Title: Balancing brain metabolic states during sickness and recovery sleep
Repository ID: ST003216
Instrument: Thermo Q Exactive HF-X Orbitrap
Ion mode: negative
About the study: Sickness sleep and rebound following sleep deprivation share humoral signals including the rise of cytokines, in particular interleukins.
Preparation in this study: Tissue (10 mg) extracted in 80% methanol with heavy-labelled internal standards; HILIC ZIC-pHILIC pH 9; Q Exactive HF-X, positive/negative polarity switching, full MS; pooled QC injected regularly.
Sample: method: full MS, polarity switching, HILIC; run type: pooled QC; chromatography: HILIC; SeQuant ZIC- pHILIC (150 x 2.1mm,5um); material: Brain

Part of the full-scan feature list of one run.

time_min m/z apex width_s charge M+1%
1.77 171.0120 2.3e6 6 - -
1.77 464.2777 1.2e6 7 1 30
1.77 214.1448 6.5e5 4 - -
1.77 180.0191 5.6e5 7 - -
1.77 206.0821 5.4e5 4 - -
1.77 468.2489 5.2e5 7 - -
1.77 152.9957 4.9e5 8 - -
1.77 419.2565 4.7e5 26 - -
1.77 227.1287 4.6e5 7 - -
1.77 226.0071 3.9e5 4 - -
1.77 213.9636 3.6e5 11 - -
1.77 208.1027 3.5e5 4 - -
1.79 237.1243 4.4e6 27 - -
1.79 494.3250 2.3e6 7 1 31
1.79 151.0399 1.6e6 9 1 8
1.79 172.0978 6.4e5 3 - -
1.79 236.1056 4.9e5 4 - -
1.79 173.1181 3.8e5 7 - -
1.79 225.1859 3.6e5 4 - -
1.79 111.0450 3.2e5 18 - -
1.81 85.0294 3.3e6 4 - -
1.81 73.0294 2.2e6 17 - -
1.81 167.0199 2.0e6 4 - -
1.81 115.0399 1.7e6 44 - -
1.81 129.0556 1.3e6 13 - -
1.81 135.0450 1.1e6 6 - -
1.81 186.1134 1.1e6 7 - -
1.81 143.0712 1.0e6 6 - -
1.81 306.0763 9.8e5 13 - -
1.81 245.0070 9.7e5 4 - -
1.81 201.1131 7.0e5 4 - -
1.81 143.0348 6.1e5 8 - -
1.81 159.1025 5.7e5 4 - -
1.81 297.1341 5.4e5 4 - -
1.81 170.0822 5.1e5 4 - -
1.81 113.0607 4.8e5 19 - -
1.81 185.0817 4.7e5 17 - -
1.81 157.0505 4.5e5 12 - -
1.81 99.0450 4.4e5 32 - -
1.81 215.0922 4.3e5 15 - -
1.81 125.0606 3.4e5 17 - -
1.81 245.1028 3.0e5 7 - -
1.81 155.0348 2.9e5 4 - -
1.81 187.0610 2.9e5 8 - -
1.82 123.0215 2.0e6 3 - -
1.82 103.0399 1.3e6 4 - -
1.82 123.0562 1.1e6 6 - -
1.82 244.1188 7.3e5 12 - -
1.82 202.0385 5.2e5 4 - -
1.82 130.0508 4.8e5 4 - -
1.82 173.0453 4.3e5 4 - -
1.82 137.0355 4.1e5 7 - -
1.82 133.9916 3.9e5 3 - -
1.82 88.0403 3.5e5 7 - -
1.82 226.1083 3.3e5 6 - -
1.84 89.0243 3.2e6 25 - -
1.84 107.0362 2.6e6 4 - -
1.84 132.0566 1.7e6 4 - -
1.84 121.0518 1.2e6 4 - -
1.84 78.9590 1.1e6 13 - -
1.84 187.0974 7.2e5 7 - -
1.84 148.0515 6.6e5 4 - -
1.84 173.0821 4.3e5 8 - -
1.84 108.0206 3.6e5 17 - -
1.84 146.0457 2.9e5 9 - -
1.86 143.1076 2.9e6 15 - -
1.86 188.0927 2.2e6 7 1 9
1.86 102.0559 1.1e6 19 - -
1.86 237.0913 7.7e5 6 - -
1.86 87.0087 6.6e5 10 - -
1.86 147.0297 4.1e5 18 - -
1.86 119.0348 3.0e5 17 - -
1.88 75.0087 4.3e6 3 - -
1.88 169.0981 3.7e6 8 1 9
1.88 123.0215 3.7e6 8 1 3
1.88 138.0195 3.6e6 8 - -
1.88 156.9460 1.4e6 10 - -
1.88 242.1033 6.6e5 11 - -
1.88 234.9233 5.7e5 10 - -
1.88 86.9746 5.3e5 8 - -
1.90 96.9695 2.3e6 45 - -
1.90 170.9968 1.3e6 13 - -
1.90 168.0499 7.3e5 24 - -
1.90 171.0661 6.7e5 15 - -
1.90 140.0716 4.1e5 15 - -
1.90 189.0767 3.8e5 11 - -
1.90 200.9989 3.3e5 7 - -
1.94 75.0032 9.4e5 3 - -
1.94 78.9590 8.0e5 6 - -
1.96 101.0607 3.8e6 4 - -
1.96 93.0345 3.7e6 8 - -
1.97 96.9694 2.1e6 36 - -
1.97 377.1418 5.1e5 20 - -
1.99 73.0295 2.0e6 11 - -
2.01 84.0090 1.5e6 56 - -
2.05 157.1232 3.7e6 11 - -
2.05 172.9576 6.1e5 19 - -
2.05 150.0039 4.6e5 11 - -
2.11 94.0378 2.9e5 121 - -
2.12 89.0242 2.8e6 10 - -
2.16 93.0344 4.1e6 16 - -
2.16 138.0194 3.7e6 20 - -
2.16 87.0449 3.2e6 7 - -
2.16 123.9018 5.5e5 12 - -
2.18 143.1075 3.0e6 15 - -
2.18 105.9357 6.0e5 17 - -
2.24 121.0292 4.3e6 15 - -
2.24 73.0294 2.2e6 9 - -
2.25 101.0606 4.2e6 8 - -
2.27 105.0555 6.1e5 66 - -
2.27 166.0509 3.1e5 28 - -
2.29 157.1231 4.1e6 18 - -
2.31 87.0450 3.2e6 9 - -
2.31 75.0209 1.0e6 7 - -
2.31 78.9590 6.7e5 84 - -
2.31 91.0298 3.4e5 6 - -
2.33 101.0606 4.5e6 34 - -
2.33 108.9960 4.2e5 35 - -
2.35 179.0113 1.7e6 54 - -
2.37 138.0194 3.1e6 8 - -
2.37 73.0295 2.0e6 8 - -
2.39 75.0205 9.2e5 8 - -
2.39 74.9970 6.6e5 6 - -
2.39 135.9707 3.9e5 43 - -
2.40 150.0039 5.0e5 4 - -
2.44 114.9360 7.9e5 22 - -
2.46 75.0140 4.5e6 7 - -
2.46 121.0293 4.1e6 13 - -
2.46 89.0243 3.7e6 15 - -
2.46 143.1075 3.0e6 8 - -
2.48 133.0517 3.5e5 12 - -
2.48 147.0671 3.1e5 6 - -
2.50 150.0040 4.4e5 8 - -
2.52 129.0919 2.4e6 59 - -
2.52 121.0405 2.4e6 10 - -
2.52 109.0405 1.6e6 7 - -
2.53 83.0250 1.6e6 4 - -
2.53 91.0300 1.4e6 7 - -
2.53 92.0253 8.6e5 7 - -
2.53 159.0674 4.7e5 7 - -
2.53 171.0673 3.8e5 9 - -
2.55 133.0517 9.8e5 4 - -
2.55 66.0096 4.5e5 6 - -
2.55 124.9912 3.8e5 10 - -
2.55 65.9984 3.1e5 6 - -
2.57 75.0101 1.9e6 4 - -
2.57 82.0410 1.9e6 7 - -
2.57 117.0555 1.2e6 16 - -
2.57 130.0408 7.6e5 9 - -
2.57 105.0456 7.5e5 8 - -
2.57 68.0141 5.8e5 7 - -
2.59 75.0036 2.6e6 7 - -
2.59 75.0099 1.8e6 8 - -
2.61 75.0141 1.6e6 7 - -
2.61 96.9695 1.4e6 4 - -
2.61 135.9448 9.3e5 12 - -
2.63 171.0676 1.6e6 6 - -
2.63 115.0035 1.4e6 10 - -
2.63 150.0670 1.2e6 15 - -
2.63 173.0831 8.3e5 7 - -
2.63 161.0831 8.2e5 8 - -
2.63 135.0562 3.8e5 11 - -
2.63 210.0782 3.1e5 6 - -
2.63 156.0565 3.1e5 7 - -
2.63 187.0618 3.0e5 4 - -
2.65 121.0293 3.7e6 17 - -
2.65 143.1075 2.8e6 11 - -
2.65 75.0145 8.3e5 6 - -
2.65 75.0205 3.0e5 7 - -
2.67 117.0555 2.4e6 6 1 6
2.67 115.9205 4.3e5 9 - -
2.68 138.0195 2.8e6 27 - -
2.68 130.9439 5.4e5 9 - -
2.70 83.0250 3.9e6 6 - -
2.72 96.9695 1.6e6 7 - -
2.72 166.9935 1.6e6 104 - -
2.74 92.0253 2.6e6 6 - -
2.74 154.0872 1.1e6 34 - -
2.74 106.0497 4.9e5 4 - -
2.76 143.1076 2.7e6 17 - -
2.78 91.0300 4.2e6 7 1 6
2.78 76.9879 1.5e6 5 - -
2.78 100.0403 4.1e5 34 - -
2.80 82.0410 4.5e6 7 - -
2.80 92.0253 3.4e6 12 - -
2.80 111.0562 1.4e6 9 - -
2.80 81.0457 1.3e6 16 - -
2.80 68.0141 1.1e6 7 - -
2.80 82.0298 9.8e5 13 - -
2.80 97.0406 9.7e5 12 - -
2.80 104.0253 9.3e5 8 - -
2.80 134.0722 8.7e5 15 - -
2.80 66.0097 7.0e5 11 - -
2.80 123.0674 6.5e5 17 - -
2.80 65.9984 5.6e5 7 - -
2.80 98.0246 5.4e5 38 - -
2.80 184.0627 5.3e5 8 - -
2.80 67.0300 4.1e5 8 - -
2.80 152.0464 3.7e5 18 - -
2.80 204.0889 3.7e5 17 - -
